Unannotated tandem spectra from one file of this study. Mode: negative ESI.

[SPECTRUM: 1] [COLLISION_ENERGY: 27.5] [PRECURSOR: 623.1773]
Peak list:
59.012 / 12; 61.987 / 22; 71.012 / 9
78.958 / 22; 152.995 / 11; 175.039 / 8
209.118 / 20; 329.045 / 16; 342.053 / 28
345.040 / 53; 346.047 / 19; 347.056 / 23
358.048 / 30; 359.056 / 100; 360.059 / 13
370.084 / 8; 371.094 / 12; 388.095 / 73
389.101 / 23; 510.115 / 9; 551.156 / 36
591.256 / 9
END

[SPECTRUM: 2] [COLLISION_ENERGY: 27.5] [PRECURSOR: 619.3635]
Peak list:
59.013 / 1; 61.987 / 3; 78.958 / 2
117.033 / 24; 119.049 / 8; 121.028 / 2
145.028 / 83; 146.032 / 4; 162.031 / 1
163.039 / 2; 455.317 / 2; 575.375 / 4
619.363 / 100
END

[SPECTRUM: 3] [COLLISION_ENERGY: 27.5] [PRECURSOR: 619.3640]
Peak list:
59.013 / 1; 61.987 / 4; 78.958 / 2
117.033 / 21; 119.049 / 7; 121.028 / 2
145.029 / 83; 146.032 / 3; 152.995 / 1
163.039 / 3; 455.316 / 3; 575.375 / 4
619.364 / 100
END

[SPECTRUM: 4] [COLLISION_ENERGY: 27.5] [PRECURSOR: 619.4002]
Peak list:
59.012 / 1; 61.987 / 1; 70.077 / 1
78.958 / 2; 102.896 / 1; 117.033 / 2
119.049 / 1; 120.052 / 1; 120.863 / 1
145.029 / 7; 146.032 / 1; 152.995 / 1
163.039 / 1; 165.055 / 1; 255.234 / 1
304.026 / 1; 453.337 / 8; 454.339 / 2
471.346 / 3; 472.353 / 1; 619.400 / 100
END

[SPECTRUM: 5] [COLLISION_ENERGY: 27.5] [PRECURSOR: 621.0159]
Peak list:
95.013 / 2; 123.008 / 5; 125.024 / 2
135.044 / 3; 166.998 / 9; 172.016 / 3
175.039 / 3; 179.035 / 2; 179.055 / 4
228.006 / 4; 229.014 / 3; 244.000 / 3
270.988 / 17; 271.997 / 4; 298.983 / 27
299.991 / 56; 300.999 / 100; 302.002 / 9
425.015 / 22; 426.019 / 3; 450.995 / 3
469.004 / 19
END

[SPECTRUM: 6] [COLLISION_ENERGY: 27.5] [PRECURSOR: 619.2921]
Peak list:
59.013 / 88; 61.987 / 27; 71.013 / 74
78.958 / 100; 85.028 / 21; 89.023 / 88
101.023 / 56; 113.023 / 26; 119.034 / 36
123.008 / 21; 125.023 / 47; 152.995 / 60
169.014 / 31; 179.055 / 39; 209.118 / 44
221.066 / 22; 223.133 / 40; 235.170 / 38
323.099 / 41; 359.127 / 21; 363.121 / 17
587.262 / 37
END

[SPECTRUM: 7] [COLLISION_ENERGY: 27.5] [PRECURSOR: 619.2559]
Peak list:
78.958 / 58; 96.968 / 4; 152.995 / 32
209.118 / 16; 227.127 / 5; 255.232 / 49
256.235 / 3; 363.122 / 8; 391.226 / 16
409.236 / 9; 416.164 / 11; 459.182 / 100
460.186 / 16; 473.198 / 15; 474.207 / 5
518.196 / 45; 519.197 / 9; 532.211 / 7
533.219 / 96; 534.223 / 17; 587.228 / 6
619.255 / 77
END

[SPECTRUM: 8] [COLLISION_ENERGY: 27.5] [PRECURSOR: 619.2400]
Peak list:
59.012 / 10; 61.987 / 9; 93.033 / 7
109.028 / 8; 123.044 / 6; 145.028 / 11
174.031 / 100; 175.039 / 18; 177.019 / 32
189.019 / 19; 190.026 / 9; 191.034 / 6
217.014 / 16; 219.029 / 7; 231.030 / 7
271.061 / 7; 323.056 / 19; 341.066 / 40
417.098 / 11; 435.108 / 67; 436.112 / 8
457.187 / 27
END

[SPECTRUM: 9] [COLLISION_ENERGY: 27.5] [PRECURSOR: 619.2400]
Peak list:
59.012 / 10; 61.987 / 9; 93.033 / 7
109.028 / 8; 123.044 / 6; 145.028 / 11
174.031 / 100; 175.039 / 18; 177.019 / 32
189.019 / 19; 190.026 / 9; 191.034 / 6
217.014 / 16; 219.029 / 7; 231.030 / 7
271.061 / 7; 323.056 / 19; 341.066 / 40
417.098 / 11; 435.108 / 67; 436.112 / 8
457.187 / 27
END

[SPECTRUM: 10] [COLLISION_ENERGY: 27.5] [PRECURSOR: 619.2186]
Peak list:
59.013 / 10; 61.987 / 15; 93.033 / 9
96.959 / 8; 109.028 / 10; 123.044 / 9
145.029 / 16; 174.031 / 40; 177.019 / 43
189.019 / 29; 190.026 / 11; 191.034 / 7
217.014 / 26; 219.029 / 9; 231.029 / 9
271.061 / 10; 323.056 / 25; 341.066 / 65
417.098 / 13; 435.108 / 100; 436.111 / 15
457.186 / 10
END

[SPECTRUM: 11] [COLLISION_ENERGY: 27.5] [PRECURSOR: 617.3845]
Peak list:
117.033 / 30; 118.037 / 1; 119.049 / 8
121.028 / 2; 145.028 / 100; 146.032 / 5
163.040 / 1; 453.338 / 1; 497.327 / 2
617.384 / 88
END

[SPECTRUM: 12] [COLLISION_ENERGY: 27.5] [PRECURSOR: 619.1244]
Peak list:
57.033 / 5; 59.012 / 11; 61.987 / 31
71.012 / 10; 83.012 / 5; 88.987 / 8
89.023 / 8; 101.023 / 5; 125.023 / 16
161.023 / 6; 167.034 / 6; 221.154 / 9
307.061 / 5; 339.253 / 5; 435.088 / 7
447.088 / 5; 463.082 / 13; 475.082 / 18
481.092 / 44; 482.096 / 6; 601.117 / 6
619.124 / 100
END

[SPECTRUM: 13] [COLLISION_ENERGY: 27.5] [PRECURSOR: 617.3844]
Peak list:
117.033 / 29; 118.036 / 1; 119.049 / 8
121.029 / 2; 145.028 / 100; 146.032 / 5
163.039 / 2; 453.337 / 1; 497.326 / 2
617.384 / 97
END

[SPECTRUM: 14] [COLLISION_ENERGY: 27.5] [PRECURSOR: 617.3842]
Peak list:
117.033 / 29; 118.036 / 1; 119.049 / 7
121.029 / 2; 145.029 / 100; 146.032 / 5
163.039 / 2; 497.325 / 1; 617.384 / 100
END

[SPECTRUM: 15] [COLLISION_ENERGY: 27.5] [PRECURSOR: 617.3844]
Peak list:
69.991 / 1; 117.033 / 30; 118.036 / 1
119.049 / 6; 121.028 / 1; 145.029 / 94
146.032 / 5; 163.040 / 1; 453.339 / 2
617.385 / 100
END

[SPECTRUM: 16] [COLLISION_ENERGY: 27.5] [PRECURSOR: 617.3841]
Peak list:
117.033 / 29; 118.036 / 1; 119.049 / 8
121.029 / 1; 145.028 / 99; 146.032 / 5
163.039 / 2; 453.338 / 2; 497.329 / 1
617.384 / 100
END

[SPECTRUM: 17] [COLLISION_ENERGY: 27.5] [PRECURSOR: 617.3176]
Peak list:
59.012 / 7; 61.987 / 5; 71.013 / 5
83.049 / 4; 87.008 / 2; 89.023 / 4
101.023 / 4; 113.023 / 3; 163.112 / 4
165.127 / 2; 171.102 / 100; 172.105 / 5
175.039 / 3; 209.118 / 90; 210.121 / 6
227.128 / 11; 233.154 / 4; 235.082 / 4
238.063 / 13; 253.092 / 8; 337.238 / 3
341.066 / 3
END

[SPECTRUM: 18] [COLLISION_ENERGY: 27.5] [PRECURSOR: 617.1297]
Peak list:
59.012 / 13; 61.987 / 12; 108.021 / 11
109.028 / 17; 123.044 / 15; 125.023 / 58
145.029 / 11; 169.013 / 86; 171.102 / 20
177.019 / 46; 189.019 / 41; 190.026 / 10
209.118 / 17; 217.014 / 32; 219.029 / 11
231.029 / 10; 271.061 / 16; 323.055 / 19
341.066 / 63; 447.108 / 14; 465.119 / 100
466.122 / 15
END

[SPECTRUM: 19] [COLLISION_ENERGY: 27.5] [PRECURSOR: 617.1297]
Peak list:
59.012 / 13; 61.987 / 12; 108.021 / 11
109.028 / 17; 123.044 / 15; 125.023 / 58
145.029 / 11; 169.013 / 86; 171.102 / 20
177.019 / 46; 189.019 / 41; 190.026 / 10
209.118 / 17; 217.014 / 32; 219.029 / 11
231.029 / 10; 271.061 / 16; 323.055 / 19
341.066 / 63; 447.108 / 14; 465.119 / 100
466.122 / 15
END

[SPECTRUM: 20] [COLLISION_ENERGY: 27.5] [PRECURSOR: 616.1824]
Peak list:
61.987 / 100; 124.015 / 3; 139.039 / 8
553.187 / 2
END

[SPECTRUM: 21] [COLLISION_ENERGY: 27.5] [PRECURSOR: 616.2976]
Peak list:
59.012 / 2; 61.987 / 100; 71.013 / 1
151.003 / 1; 171.102 / 4; 209.118 / 4
END

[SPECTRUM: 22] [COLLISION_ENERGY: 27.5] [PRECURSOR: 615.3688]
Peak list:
117.034 / 26; 119.049 / 14; 121.029 / 1
145.029 / 100; 146.032 / 4; 163.039 / 6
571.378 / 10; 572.376 / 2; 615.369 / 83
END

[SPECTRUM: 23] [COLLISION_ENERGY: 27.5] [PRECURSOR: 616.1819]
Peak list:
61.987 / 100; 124.016 / 5; 139.039 / 11
145.029 / 1; 553.187 / 8; 554.191 / 2
END

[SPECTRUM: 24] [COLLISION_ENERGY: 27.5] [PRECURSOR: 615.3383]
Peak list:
57.033 / 6; 59.013 / 100; 61.987 / 100
71.012 / 45; 73.028 / 13; 83.013 / 6
85.028 / 17; 87.044 / 17; 89.023 / 18
96.959 / 7; 101.023 / 29; 113.023 / 19
119.034 / 7; 125.023 / 7; 139.112 / 5
143.034 / 5; 161.045 / 41; 179.056 / 7
183.102 / 8; 201.113 / 22; 209.154 / 5
371.207 / 42
END

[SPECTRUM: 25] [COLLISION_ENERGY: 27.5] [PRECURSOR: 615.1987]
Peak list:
59.012 / 6; 61.987 / 10; 71.013 / 6
89.023 / 5; 96.959 / 5; 101.024 / 4
171.102 / 8; 204.081 / 6; 247.063 / 5
248.071 / 70; 250.050 / 5; 251.057 / 5
265.074 / 7; 266.082 / 73; 267.086 / 7
279.090 / 100; 280.094 / 12; 391.144 / 6
409.157 / 13; 553.197 / 15; 571.208 / 59
572.211 / 12
END

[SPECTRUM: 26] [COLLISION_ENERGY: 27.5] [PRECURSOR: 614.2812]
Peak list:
59.013 / 5; 61.987 / 100; 125.023 / 1
137.023 / 1; 165.018 / 1; 183.102 / 2
184.105 / 1; 223.060 / 1; 331.046 / 5
END

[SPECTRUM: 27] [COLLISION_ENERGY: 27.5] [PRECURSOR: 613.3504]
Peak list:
61.987 / 13; 78.958 / 4; 79.956 / 4
80.964 / 6; 105.063 / 3; 159.045 / 4
161.024 / 15; 187.039 / 100; 188.042 / 9
261.055 / 4; 262.756 / 3; 289.054 / 4
333.041 / 9; 458.903 / 4; 469.332 / 18
474.097 / 3; 532.097 / 4; 533.103 / 12
534.105 / 6; 577.092 / 14; 595.102 / 25
596.105 / 8
END

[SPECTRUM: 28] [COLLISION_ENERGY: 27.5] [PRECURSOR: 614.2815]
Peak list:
59.013 / 5; 61.987 / 100; 137.023 / 1
165.018 / 2; 183.102 / 2; 184.106 / 1
223.061 / 1; 224.065 / 1; 331.046 / 4
END

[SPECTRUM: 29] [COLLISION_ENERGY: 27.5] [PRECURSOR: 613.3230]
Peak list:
57.033 / 4; 59.013 / 100; 61.987 / 17
69.033 / 5; 71.013 / 11; 73.028 / 3
89.023 / 12; 101.023 / 6; 113.023 / 5
119.034 / 6; 139.112 / 17; 161.024 / 3
161.045 / 4; 165.019 / 5; 179.055 / 9
180.042 / 5; 183.102 / 99; 184.106 / 5
195.066 / 11; 225.113 / 5; 387.201 / 5
613.326 / 30
END

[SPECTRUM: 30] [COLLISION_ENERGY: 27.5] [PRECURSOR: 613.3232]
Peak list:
57.033 / 10; 59.013 / 100; 60.016 / 1
61.987 / 3; 71.013 / 5; 73.028 / 1
85.028 / 2; 89.023 / 2; 101.023 / 3
113.023 / 2; 125.023 / 1; 125.060 / 2
138.067 / 2; 153.091 / 6; 161.045 / 4
181.086 / 2; 183.102 / 62; 184.105 / 3
225.149 / 11; 387.202 / 11; 388.205 / 1
553.301 / 3
END

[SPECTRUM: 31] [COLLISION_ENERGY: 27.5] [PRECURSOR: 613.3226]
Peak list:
57.033 / 2; 59.013 / 56; 61.987 / 8
71.012 / 6; 73.028 / 3; 85.028 / 2
89.023 / 2; 101.023 / 3; 113.023 / 2
125.024 / 2; 138.068 / 3; 139.112 / 24
153.091 / 6; 169.013 / 2; 181.123 / 7
183.102 / 34; 185.118 / 2; 225.113 / 6
225.149 / 5; 243.124 / 2; 595.313 / 4
613.323 / 100
END

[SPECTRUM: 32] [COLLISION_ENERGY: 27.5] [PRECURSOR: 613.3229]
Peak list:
59.012 / 36; 61.987 / 3; 71.012 / 9
73.028 / 2; 80.025 / 2; 85.028 / 5
89.023 / 4; 95.049 / 48; 96.052 / 1
101.023 / 5; 113.023 / 3; 119.085 / 2
123.044 / 2; 125.023 / 2; 161.045 / 5
163.076 / 2; 169.013 / 2; 181.086 / 100
182.089 / 4; 319.227 / 3; 371.207 / 4
613.316 / 2
END

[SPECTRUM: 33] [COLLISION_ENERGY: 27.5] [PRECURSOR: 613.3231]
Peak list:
59.012 / 79; 61.987 / 18; 71.012 / 11
73.028 / 5; 89.023 / 5; 101.023 / 7
113.023 / 5; 121.101 / 17; 125.024 / 4
153.091 / 8; 161.045 / 8; 165.091 / 7
175.003 / 8; 183.102 / 100; 184.105 / 5
190.026 / 30; 205.050 / 26; 225.149 / 18
387.202 / 15; 577.265 / 47; 578.268 / 10
613.325 / 8
END

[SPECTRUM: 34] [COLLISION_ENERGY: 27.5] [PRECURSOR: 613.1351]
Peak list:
61.988 / 5; 96.960 / 3; 171.103 / 2
197.118 / 3; 271.025 / 5; 300.027 / 6
313.051 / 4; 365.081 / 2; 377.084 / 2
393.077 / 2; 405.076 / 4; 421.072 / 2
422.078 / 3; 432.063 / 5; 433.071 / 19
434.074 / 3; 449.068 / 4; 450.074 / 100
451.080 / 31; 452.085 / 2; 463.089 / 2
613.132 / 53
END

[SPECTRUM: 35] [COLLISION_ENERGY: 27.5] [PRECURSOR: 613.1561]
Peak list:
109.028 / 26; 123.044 / 15; 133.028 / 5
147.044 / 4; 151.039 / 6; 161.023 / 11
177.018 / 27; 189.018 / 60; 190.026 / 13
191.034 / 13; 203.034 / 7; 216.006 / 10
217.014 / 47; 218.019 / 5; 219.029 / 18
231.029 / 13; 289.072 / 7; 341.066 / 98
342.070 / 11; 451.103 / 100; 452.107 / 15
613.159 / 9
END

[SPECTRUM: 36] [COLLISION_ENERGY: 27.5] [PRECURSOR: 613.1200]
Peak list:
59.013 / 4; 88.987 / 9; 107.013 / 4
125.023 / 3; 151.003 / 15; 163.003 / 3
169.013 / 4; 178.998 / 6; 181.050 / 5
227.034 / 4; 243.029 / 13; 255.030 / 33
256.034 / 3; 271.025 / 70; 272.029 / 7
299.021 / 4; 300.027 / 100; 301.034 / 37
302.038 / 3; 463.088 / 16; 523.219 / 18
613.120 / 67
END

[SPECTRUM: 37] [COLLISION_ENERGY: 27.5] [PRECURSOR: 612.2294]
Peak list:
59.012 / 2; 61.987 / 74; 71.012 / 2
109.028 / 3; 133.028 / 25; 135.044 / 9
151.003 / 1; 153.091 / 2; 161.023 / 98
162.027 / 5; 179.034 / 6; 271.025 / 1
300.027 / 2; 301.033 / 4; 302.037 / 2
316.021 / 3; 341.066 / 2; 393.064 / 2
448.097 / 2; 503.098 / 9; 549.234 / 100
550.238 / 17
END

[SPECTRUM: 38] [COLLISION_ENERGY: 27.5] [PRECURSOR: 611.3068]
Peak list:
57.033 / 5; 59.012 / 100; 61.987 / 12
71.013 / 8; 88.987 / 5; 89.023 / 6
101.023 / 5; 113.023 / 5; 119.034 / 4
135.044 / 12; 139.075 / 13; 151.003 / 6
161.023 / 5; 167.071 / 14; 183.102 / 40
197.118 / 15; 223.133 / 7; 225.113 / 27
255.123 / 7; 275.020 / 11; 285.136 / 4
300.999 / 21
END

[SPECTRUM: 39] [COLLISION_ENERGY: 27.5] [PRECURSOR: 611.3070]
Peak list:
59.012 / 100; 61.987 / 8; 69.033 / 4
71.013 / 8; 89.023 / 5; 101.023 / 9
119.034 / 5; 127.076 / 7; 137.060 / 7
139.112 / 10; 155.070 / 5; 183.102 / 66
197.118 / 24; 207.103 / 5; 223.134 / 11
225.113 / 32; 243.124 / 10; 265.144 / 6
285.134 / 6; 345.156 / 4; 405.178 / 5
611.307 / 9
END

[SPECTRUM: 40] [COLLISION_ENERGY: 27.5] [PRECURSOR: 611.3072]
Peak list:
57.033 / 2; 59.013 / 100; 69.033 / 2
71.013 / 5; 89.023 / 2; 93.070 / 2
101.023 / 2; 109.065 / 2; 111.080 / 2
113.023 / 2; 127.075 / 9; 137.060 / 7
139.112 / 2; 155.071 / 7; 165.092 / 3
183.102 / 37; 197.118 / 33; 207.102 / 3
225.113 / 44; 226.116 / 3; 255.123 / 5
285.134 / 4
END

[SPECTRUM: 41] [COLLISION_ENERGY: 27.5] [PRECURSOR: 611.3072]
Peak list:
57.033 / 3; 59.012 / 93; 61.987 / 5
71.013 / 10; 96.959 / 5; 101.023 / 7
113.023 / 5; 119.034 / 2; 121.101 / 5
151.112 / 3; 161.044 / 3; 161.096 / 3
163.112 / 4; 179.107 / 7; 183.102 / 100
184.105 / 6; 197.118 / 21; 207.102 / 18
225.113 / 42; 237.113 / 8; 255.124 / 6
285.134 / 3
END

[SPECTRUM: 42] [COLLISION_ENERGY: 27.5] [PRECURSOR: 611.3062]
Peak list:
59.012 / 100; 61.987 / 3; 71.013 / 7
73.028 / 2; 85.028 / 2; 89.023 / 4
101.023 / 6; 113.023 / 4; 119.034 / 3
125.060 / 2; 135.044 / 2; 139.075 / 11
161.023 / 4; 161.044 / 2; 167.070 / 8
183.102 / 28; 197.118 / 11; 225.113 / 26
227.128 / 5; 255.123 / 9; 285.135 / 5
549.233 / 4
END

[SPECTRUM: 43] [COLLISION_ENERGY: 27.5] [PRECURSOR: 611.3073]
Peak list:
59.013 / 58; 61.987 / 42; 71.013 / 14
85.028 / 5; 89.023 / 6; 101.023 / 9
113.023 / 5; 125.023 / 12; 135.044 / 5
137.096 / 13; 151.075 / 5; 153.091 / 15
161.024 / 5; 163.075 / 8; 167.034 / 9
179.107 / 5; 181.086 / 10; 225.149 / 14
227.128 / 6; 287.150 / 9; 386.132 / 11
611.308 / 100
END

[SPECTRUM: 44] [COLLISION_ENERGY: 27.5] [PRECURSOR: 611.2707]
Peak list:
59.012 / 39; 61.987 / 3; 71.013 / 5
102.985 / 9; 123.008 / 4; 149.023 / 8
151.003 / 37; 153.091 / 4; 164.047 / 7
165.018 / 3; 166.026 / 60; 175.003 / 10
181.050 / 100; 182.053 / 5; 190.026 / 26
205.050 / 28; 223.061 / 11; 225.149 / 6
265.071 / 5; 551.082 / 3; 593.260 / 7
611.271 / 32
END

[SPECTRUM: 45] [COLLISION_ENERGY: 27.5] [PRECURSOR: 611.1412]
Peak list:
57.033 / 7; 59.012 / 21; 61.987 / 20
65.002 / 16; 71.013 / 11; 83.013 / 8
96.959 / 9; 107.013 / 23; 109.028 / 7
125.023 / 44; 133.028 / 15; 135.044 / 82
151.003 / 100; 161.023 / 61; 169.014 / 6
177.019 / 10; 179.034 / 14; 183.102 / 21
287.056 / 42; 323.077 / 49; 449.109 / 14
611.139 / 76
END

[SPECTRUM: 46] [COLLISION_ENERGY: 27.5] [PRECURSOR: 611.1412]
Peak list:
57.033 / 7; 59.012 / 21; 61.987 / 20
65.002 / 16; 71.013 / 11; 83.013 / 8
96.959 / 9; 107.013 / 23; 109.028 / 7
125.023 / 44; 133.028 / 15; 135.044 / 82
151.003 / 100; 161.023 / 61; 169.014 / 6
177.019 / 10; 179.034 / 14; 183.102 / 21
287.056 / 42; 323.077 / 49; 449.109 / 14
611.139 / 76
END

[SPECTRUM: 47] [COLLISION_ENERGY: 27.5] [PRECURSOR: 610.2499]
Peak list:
61.987 / 100; 88.987 / 1
END

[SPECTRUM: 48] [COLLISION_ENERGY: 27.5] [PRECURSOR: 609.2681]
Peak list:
59.013 / 4; 61.987 / 18; 69.932 / 3
71.012 / 3; 78.958 / 70; 96.959 / 4
96.968 / 13; 98.954 / 3; 150.031 / 2
152.995 / 77; 165.055 / 2; 174.032 / 5
175.039 / 2; 195.138 / 12; 223.001 / 9
223.133 / 7; 241.011 / 29; 275.200 / 4
293.212 / 44; 294.216 / 4; 315.049 / 11
609.268 / 100
END

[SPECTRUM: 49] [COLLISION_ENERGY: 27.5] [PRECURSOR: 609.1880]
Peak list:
57.033 / 1; 59.012 / 9; 71.013 / 13
72.992 / 2; 75.007 / 9; 85.028 / 13
87.007 / 6; 89.023 / 5; 95.013 / 4
99.007 / 4; 113.023 / 24; 115.002 / 1
129.018 / 1; 135.029 / 5; 175.024 / 1
249.061 / 3; 257.081 / 1; 267.072 / 100
268.075 / 5; 285.111 / 1; 537.960 / 1
END

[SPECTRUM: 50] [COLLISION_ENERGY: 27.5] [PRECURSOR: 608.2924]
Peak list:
61.987 / 100; 69.248 / 1
END

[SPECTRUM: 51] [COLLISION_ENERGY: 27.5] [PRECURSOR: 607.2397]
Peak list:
59.012 / 9; 61.987 / 2; 71.013 / 2
73.028 / 2; 83.013 / 2; 89.023 / 1
101.023 / 2; 113.023 / 1; 131.049 / 4
147.044 / 1; 174.031 / 11; 175.039 / 100
176.043 / 5; 209.118 / 1; 225.149 / 1
227.128 / 5; 269.140 / 2; 287.150 / 7
431.192 / 5; 449.202 / 3; 607.247 / 3
END

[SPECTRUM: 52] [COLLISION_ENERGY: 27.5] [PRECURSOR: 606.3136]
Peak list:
59.013 / 1; 61.987 / 100; 78.958 / 1
89.023 / 1; 345.040 / 1; 346.045 / 2
372.060 / 1; 444.116 / 1
END

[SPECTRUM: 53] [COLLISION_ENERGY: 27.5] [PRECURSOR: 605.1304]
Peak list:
59.012 / 11; 93.033 / 15; 109.028 / 28
119.049 / 23; 123.044 / 14; 125.023 / 63
137.023 / 28; 151.039 / 19; 161.060 / 15
165.018 / 22; 169.013 / 33; 179.034 / 12
203.071 / 29; 205.050 / 16; 245.081 / 22
271.061 / 13; 289.072 / 100; 315.088 / 17
435.108 / 20; 441.082 / 12; 453.119 / 92
605.127 / 20
END

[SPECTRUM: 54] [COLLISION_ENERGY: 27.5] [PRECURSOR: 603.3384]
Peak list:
59.012 / 64; 61.987 / 18; 71.012 / 11
75.007 / 5; 83.049 / 4; 87.008 / 8
88.987 / 18; 89.023 / 12; 101.023 / 8
161.044 / 4; 163.112 / 6; 171.102 / 8
185.117 / 4; 209.118 / 100; 210.120 / 7
227.128 / 10; 245.191 / 11; 253.092 / 20
289.181 / 44; 290.183 / 6; 307.191 / 47
308.194 / 6
END

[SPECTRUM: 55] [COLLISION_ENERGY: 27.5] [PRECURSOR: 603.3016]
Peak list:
59.012 / 69; 61.987 / 25; 71.012 / 18
75.007 / 6; 83.049 / 6; 85.028 / 6
88.987 / 24; 89.023 / 17; 101.023 / 13
163.112 / 10; 171.102 / 7; 185.117 / 8
191.143 / 9; 209.118 / 100; 210.121 / 6
227.128 / 11; 245.191 / 17; 253.093 / 31
289.181 / 77; 290.186 / 9; 307.191 / 78
308.194 / 10
END

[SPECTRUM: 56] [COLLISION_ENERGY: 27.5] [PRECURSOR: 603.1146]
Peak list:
109.028 / 25; 123.044 / 11; 125.023 / 54
133.028 / 10; 145.029 / 13; 169.013 / 100
177.018 / 87; 189.018 / 53; 190.026 / 11
191.034 / 8; 193.013 / 8; 217.014 / 41
219.029 / 13; 231.029 / 11; 323.056 / 43
341.066 / 67; 342.069 / 7; 433.092 / 12
451.103 / 61; 452.106 / 9; 493.077 / 8
603.113 / 33
END

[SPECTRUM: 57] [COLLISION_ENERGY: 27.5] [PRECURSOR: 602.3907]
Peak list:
57.149 / 2; 61.987 / 100; 69.076 / 1
213.342 / 1; 223.392 / 1; 233.459 / 2
429.157 / 1
END

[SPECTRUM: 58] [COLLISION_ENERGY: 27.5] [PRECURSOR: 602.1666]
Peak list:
59.012 / 3; 61.987 / 100; 71.013 / 3
78.958 / 2; 89.023 / 3; 101.023 / 1
113.023 / 1; 277.217 / 3; 278.220 / 2
341.108 / 1; 442.106 / 2; 539.171 / 1
END

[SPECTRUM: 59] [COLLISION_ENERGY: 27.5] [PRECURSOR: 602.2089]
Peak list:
59.012 / 4; 61.987 / 5; 71.012 / 3
79.956 / 2; 95.013 / 2; 96.959 / 6
101.023 / 2; 107.013 / 2; 111.008 / 2
123.008 / 11; 125.023 / 14; 139.003 / 3
140.010 / 1; 141.018 / 1; 151.003 / 8
153.091 / 2; 168.006 / 2; 169.013 / 16
211.024 / 1; 313.058 / 2; 539.213 / 100
540.217 / 15
END

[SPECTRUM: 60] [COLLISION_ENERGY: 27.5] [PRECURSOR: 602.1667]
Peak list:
61.987 / 100; 442.105 / 2
END

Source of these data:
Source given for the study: Carya illinoinensis
Instrument: Q Exactive
Dataset: Reference metabolome of Carya illinoinensis, several tissues, redundant spectra removed
